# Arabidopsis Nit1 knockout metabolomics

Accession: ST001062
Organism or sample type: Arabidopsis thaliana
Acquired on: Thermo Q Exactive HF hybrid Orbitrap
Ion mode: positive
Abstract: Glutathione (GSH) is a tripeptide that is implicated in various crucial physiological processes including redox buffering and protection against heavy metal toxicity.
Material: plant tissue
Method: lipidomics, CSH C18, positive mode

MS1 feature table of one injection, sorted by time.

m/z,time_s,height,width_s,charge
214.0998,31,7.8e5,11,-
195.1019,31,7.2e5,2,-
298.1783,31,6.8e5,1,-
149.0235,32,2.6e6,5,-
230.2118,32,2.2e6,2,-
237.1487,32,7.4e5,3,1
195.1382,32,6.1e5,4,-
228.1498,32,5.7e5,2,-
257.1288,32,5.3e5,3,-
213.1490,32,5.1e5,3,-
158.0966,32,2.5e6,2,1
225.1963,32,2.1e6,2,-
265.1406,32,1.7e6,2,1
277.1285,32,8.8e5,2,-
322.1865,32,5.9e5,2,-
130.0653,32,5.5e5,2,-
665.4058,32,2.1e6,3,1
223.1332,32,6.7e5,2,-
258.2068,33,6.6e5,2,-
256.1699,33,6.3e5,2,-
266.1520,33,4.1e6,3,1
187.1265,34,5.2e6,2,1
250.1780,34,3.6e6,3,1
173.1651,34,1.9e6,2,-
211.1696,34,1.4e6,4,1
193.1590,34,1.4e6,3,1
175.1484,34,9.0e5,3,1
233.1749,34,5.7e5,2,-
292.1757,34,7.5e5,3,-
141.0006,35,2.9e6,24,-
272.0543,35,1.3e6,2,-
214.1016,35,9.9e5,15,-
340.2487,35,7.8e5,3,1
170.1000,35,7.1e5,2,-
281.1521,35,5.8e5,2,-
321.2033,35,1.3e6,2,-
337.1988,35,1.3e6,2,-
256.0802,35,1.0e6,2,-
368.2799,35,6.7e5,3,-
279.0938,35,5.0e6,2,1
291.1958,35,2.0e6,2,1
237.0695,35,5.9e5,1,-
336.2535,35,5.7e5,2,-
181.1225,36,3.3e6,2,-
272.2224,36,1.3e6,2,-
254.2117,36,6.3e5,2,-
307.2059,36,5.5e5,2,-
192.1385,36,1.3e6,2,-
300.2173,36,5.5e5,2,-
255.1593,36,5.3e5,2,-
272.1859,36,5.3e5,2,-
415.2119,37,1.5e6,2,1
460.2699,37,1.4e6,2,1
343.2958,37,7.5e5,2,1
229.0685,37,7.0e5,2,-
432.2385,38,7.6e5,2,-
160.0758,38,1.3e6,2,1
340.2486,39,4.7e6,2,1
275.2008,39,3.1e6,2,1
368.2798,39,2.9e6,2,1
257.1902,39,1.5e6,2,1
329.0054,39,1.0e6,2,-
327.0083,39,9.6e5,2,-
158.1541,39,9.0e5,2,-
345.2040,39,7.3e5,3,1
361.1778,39,6.9e5,2,-
305.2112,39,4.9e5,2,1
1049.8274,40,4.9e6,3,1
1048.8256,40,2.4e6,2,-
294.2278,40,5.2e5,2,-
1052.8299,40,1.7e6,2,2
1052.5799,40,1.5e6,2,2
1052.3282,40,7.1e5,2,-
317.2113,40,4.8e5,3,1
271.1695,41,1.6e6,2,1
271.1444,41,1.1e6,2,1
502.3168,41,1.0e6,2,-
453.1680,42,1.8e6,2,1
437.1939,42,1.3e6,2,1
172.1697,42,7.6e5,2,-
301.2853,42,6.9e5,3,1
261.1809,42,4.9e5,2,-
256.2274,42,1.0e6,4,1
330.2642,43,6.1e5,3,1
254.2116,43,5.5e5,2,-
363.2621,43,1.3e6,1,-
428.3850,43,1.2e6,1,1
343.2270,44,1.2e6,3,1
420.2748,44,1.1e6,2,1
448.3061,44,8.5e5,2,1
425.2304,44,5.3e5,2,-
214.2524,44,1.5e6,1,-
509.2727,45,1.0e6,2,-
504.3173,45,7.7e5,2,-
372.2748,45,7.2e5,2,-
599.4102,45,5.0e6,1,1
518.3247,45,3.2e6,1,1
181.1224,45,1.8e6,2,-
301.2164,45,1.5e6,2,-
237.1851,45,6.5e5,3,1
383.2586,45,6.4e5,3,-
357.1474,45,6.1e5,2,-
219.1745,45,6.1e5,2,-
358.2956,45,5.8e5,2,-
295.2271,45,5.0e5,2,-
690.4347,45,4.9e5,2,1
149.0235,46,2.7e6,5,-
331.2172,50,5.1e5,5,1
599.4103,52,1.5e6,4,1
279.1019,53,1.0e6,3,1
221.1175,53,5.2e5,3,-
370.2018,53,5.1e5,4,1
391.2635,53,6.1e5,5,1
373.2528,53,5.4e5,5,1
518.3249,54,1.5e6,6,1
244.2275,54,6.9e5,4,1
214.1020,55,9.3e5,30,-
149.0235,56,2.5e6,9,-
316.2850,57,1.1e6,5,1
287.2009,57,6.1e5,2,1
131.1293,57,1.2e6,7,-
309.2216,57,5.5e5,4,1
327.2323,58,1.5e6,4,1
304.3003,59,1.2e6,3,1
371.1631,59,6.6e5,7,1
316.2275,59,6.3e5,3,1
200.2011,59,6.4e5,3,-
308.2563,60,4.6e6,4,1
294.2068,60,6.7e5,3,1
268.2638,60,3.7e6,4,1
163.1330,60,1.3e6,10,-
267.1859,61,2.3e6,8,-
480.3536,61,9.2e5,2,1
422.3745,61,1.0e6,4,1
149.0235,63,2.8e6,7,-
367.2459,63,5.9e5,3,1
520.3405,63,2.6e6,3,1
383.2585,65,1.8e6,3,1
271.2271,65,8.0e5,7,1
478.2934,65,7.9e5,3,1
364.2697,66,7.4e5,2,1
599.4103,66,3.8e6,6,1
286.2380,66,6.8e5,3,1
318.3006,67,2.8e6,3,1
335.1257,67,2.1e6,2,1
351.0997,67,5.8e5,2,1
340.2826,67,5.8e5,3,1
131.1293,68,7.3e5,17,-
537.3041,68,5.7e5,3,1
520.3405,69,4.0e6,3,1
268.1941,69,2.4e6,3,-
184.0997,69,9.4e5,3,1
466.2935,69,1.2e6,3,1
478.2933,70,5.4e5,3,1
397.2931,71,8.6e5,6,1
399.2512,72,6.5e5,3,1
357.3005,72,5.9e5,6,1
317.1153,72,1.5e6,3,1
214.1021,72,9.3e5,35,-
409.2741,73,3.8e6,3,1
366.2643,73,1.1e6,3,1
579.2935,73,1.1e6,2,1
674.4404,74,3.0e6,3,1
269.2091,74,7.6e5,2,-
264.2536,74,3.3e6,3,1
292.2850,74,1.8e6,3,1
308.2798,74,1.7e6,3,1
291.2534,74,8.8e5,3,-
383.2586,74,6.4e5,4,1
510.2574,75,1.0e6,4,1
141.0006,75,2.9e6,28,-
488.2753,75,2.8e6,3,1
390.3218,75,2.1e6,4,1
355.2847,75,1.9e6,4,1
373.2953,75,1.6e6,4,1
418.3531,76,3.8e6,4,1
411.2512,76,5.2e5,4,1
471.3800,77,4.9e5,3,1
1045.0777,78,4.9e6,4,2
1045.8290,78,3.4e6,4,1
502.3169,79,1.0e6,3,1
530.3483,79,9.3e5,3,1
485.2903,79,5.1e5,3,1
1046.0796,80,2.0e6,4,-
1044.8272,80,1.9e6,4,-
260.2377,80,6.2e5,2,1
1048.8318,80,1.5e6,4,2
690.4352,80,1.2e6,3,1
1046.3299,80,1.2e6,4,-
663.3724,80,6.0e5,7,1
1048.5810,81,1.1e6,3,2
396.2806,81,4.9e5,2,-
496.3404,83,5.0e6,3,1
518.3226,83,5.4e5,3,1
149.0235,83,4.0e6,9,-
409.2742,84,2.2e6,3,1
163.1330,84,1.4e6,32,-
302.3057,84,5.3e5,4,1
672.4243,84,8.3e5,6,1
373.2952,84,5.1e5,3,-
395.2773,85,3.7e6,3,1
418.3531,85,1.7e6,3,1
390.3218,85,1.5e6,3,1
454.2934,85,8.8e5,3,1
784.4770,85,6.7e5,3,1
355.2848,85,6.4e5,3,1
332.3316,87,1.3e6,3,1
615.2461,88,7.5e5,3,1
350.2547,89,7.3e5,41,1
367.2636,89,4.9e6,3,1
349.2530,89,1.3e6,3,-
300.2901,90,7.2e5,3,1
228.2325,91,1.1e6,3,1
375.3221,91,7.2e5,2,1
403.2331,91,6.6e5,2,1
619.4354,91,5.7e5,4,1
618.4273,91,5.5e5,4,-
448.2910,91,5.4e5,2,1
299.2584,92,1.1e6,3,-
321.2405,92,5.2e5,3,1
522.3564,92,5.0e5,4,1
305.2479,92,1.1e6,7,-
293.2479,93,1.6e6,2,1
310.2745,93,4.9e5,2,-
634.4532,93,5.6e5,3,1
510.3562,94,4.1e6,3,1
663.3725,94,5.3e5,5,1
676.4562,94,4.8e6,3,1
583.4155,94,3.6e6,5,1
141.0006,94,2.7e6,10,-
546.4009,94,9.8e5,3,1
590.4271,94,7.4e5,3,1
541.3721,94,5.6e5,3,1
698.4380,94,5.2e5,3,1
370.2957,95,1.1e6,3,1
458.3482,95,1.0e6,3,1
502.3742,95,9.2e5,3,1
242.2846,95,8.2e5,3,1
414.3219,96,1.1e6,3,1
375.2511,96,6.5e5,2,1
299.2585,96,1.5e6,4,1
344.3164,96,7.9e5,4,1
321.2405,96,5.1e5,4,-
149.0236,97,3.9e6,14,-
284.3315,97,6.7e5,3,1
784.4770,97,6.4e5,3,1
702.4719,98,2.7e6,5,1
375.3222,98,1.1e6,2,1
671.2728,98,8.0e5,3,1
634.4086,98,5.9e5,3,1
633.1967,99,5.0e5,3,1
654.4353,99,6.4e5,3,1
149.0236,99,4.7e6,2,-
375.2685,100,5.0e6,2,1
427.2671,100,2.4e6,6,1
422.3117,100,1.4e6,6,1
532.4004,100,1.0e6,2,1
450.3430,100,9.0e5,7,1
560.4319,100,8.5e5,3,1
314.2694,100,8.1e5,2,1
617.4209,100,7.1e5,17,-
402.3583,100,1.2e6,3,1
670.4302,100,7.7e5,3,1
497.3632,100,6.6e5,2,1
375.2512,101,4.6e6,3,1
370.2956,101,1.4e6,3,1
353.2690,101,7.6e5,3,1
391.2250,101,4.9e5,3,1
692.4508,102,2.2e6,3,1
660.4244,102,2.3e6,3,1
682.4067,102,4.8e5,3,1
127.5864,103,9.8e5,3,-
548.3119,103,7.7e5,2,1
590.2971,103,6.7e5,4,1
127.5895,103,6.5e5,3,-
600.3263,103,6.2e5,3,1
530.3487,104,9.5e5,2,1
485.2904,104,5.6e5,3,1
473.3629,104,5.0e5,2,1
174.1280,105,4.7e6,2,1
495.3453,105,4.9e5,3,1
149.0235,107,5.0e6,4,-
674.4405,107,1.6e6,6,1
718.4668,107,1.4e6,4,1
581.3998,107,7.6e5,17,1
639.4031,107,7.5e5,16,1
786.4928,107,9.3e5,3,1
259.1476,108,5.6e5,10,1
331.1908,110,4.9e6,2,1
376.2487,110,2.6e6,2,1
353.1728,110,1.3e6,3,1
251.0471,110,2.7e6,3,1
408.2303,110,1.2e6,3,1
363.1724,110,7.7e5,3,1
401.2843,110,6.7e5,3,1
676.4194,110,6.6e5,3,1
812.5084,112,8.0e5,3,1
375.2687,112,7.3e5,3,1
700.4560,112,5.5e5,6,1
336.3263,113,8.1e5,4,1
523.2464,113,1.7e6,3,1
337.2013,113,9.7e5,3,1
529.3279,113,9.0e5,3,-
572.3957,113,7.8e5,3,-
666.4354,113,6.8e5,3,1
573.3933,113,5.0e5,3,1
163.1330,114,1.6e6,21,-
435.2898,114,1.2e6,4,1
415.3899,115,5.1e5,4,1
770.4615,116,7.4e5,3,1
579.3666,117,2.0e6,3,1
602.4439,117,1.8e6,3,1
574.4112,117,1.7e6,3,1
393.2794,117,8.5e5,4,1
479.3524,117,6.4e5,3,1
820.4749,118,6.7e5,3,1
507.2725,119,1.4e6,3,-
485.2905,119,1.3e6,3,1
149.0236,120,4.4e6,2,-
285.2217,120,7.6e5,7,1
786.4933,121,9.5e5,3,1
303.2323,121,6.3e5,3,1
639.4046,121,6.3e5,9,1
439.3578,122,9.6e5,3,1
617.4210,122,1.8e6,12,1
377.2668,122,5.1e5,3,-
259.2060,123,3.4e6,3,1
756.4454,123,9.3e5,3,1
149.0236,123,5.1e6,3,-
624.4113,124,1.8e6,7,1
678.4719,124,5.8e5,3,1
704.4875,124,5.3e6,4,1
726.4695,124,5.4e5,3,1
530.3485,124,1.6e6,3,1
507.2723,124,1.0e6,3,1
485.2904,124,6.2e5,3,1
502.3170,124,6.0e5,3,1
479.3526,126,2.2e6,2,1
537.3558,126,1.9e6,3,1
255.2321,126,1.4e6,3,1
300.2900,126,8.2e5,3,1
623.4080,127,3.8e6,3,-
524.3719,127,1.1e6,3,1
560.4320,127,8.8e5,2,1
646.4844,127,5.7e5,3,1
377.2666,129,3.4e6,2,1
372.3111,129,8.9e5,3,1
684.4221,130,1.4e6,3,1
706.4039,130,6.9e5,3,1
565.4047,131,3.9e6,2,1
181.1224,131,1.7e6,3,1
507.2722,132,6.1e5,4,1
485.2902,132,5.4e5,4,1
720.4823,133,2.4e6,4,1
581.3998,135,6.7e5,3,1
650.4401,135,1.0e6,6,1
623.4078,137,4.6e6,3,1
646.4840,137,1.0e6,3,1
260.2376,137,9.6e5,2,1
801.4768,137,7.0e5,4,1
438.3795,137,6.8e5,3,1
181.1225,137,2.7e6,3,1
256.2637,138,3.7e6,3,1
427.3034,138,5.6e5,4,1
141.0006,138,3.4e6,44,-
214.1020,138,1.0e6,74,-
394.3532,138,6.4e5,3,1
350.3269,138,5.4e5,3,1
678.4354,138,2.3e6,3,1
387.2798,138,7.9e5,3,1
569.4034,139,8.2e5,3,1
700.4173,139,6.0e5,3,1
410.2629,139,5.3e5,2,-
530.3485,139,4.9e5,3,1
420.3323,139,5.4e5,3,1
324.3628,140,2.7e6,3,1
814.5240,140,1.4e6,3,1
702.4717,140,1.3e6,7,1
131.1626,140,5.4e5,17,-
214.0803,141,1.1e6,9,-
312.3629,142,1.2e6,3,1
424.2638,143,1.6e6,3,1
563.2662,143,9.6e5,4,1
799.4620,143,6.0e5,3,-
1064.3461,143,1.2e6,13,1
283.2059,143,1.0e6,3,2
681.3671,143,8.3e5,3,1
337.2717,143,5.7e5,4,1
639.3774,143,5.2e5,3,1
851.4777,143,5.0e5,8,-
332.3161,143,4.9e5,3,1
181.1225,144,4.0e6,3,1
599.4105,144,2.7e6,5,-
360.3475,144,1.9e6,3,1
617.4207,144,1.8e6,5,1
315.2897,144,8.8e5,3,1
923.6173,144,8.4e5,2,2
265.2527,144,7.7e5,3,1
150.3534,144,6.1e5,3,-
354.3370,144,5.7e5,3,1
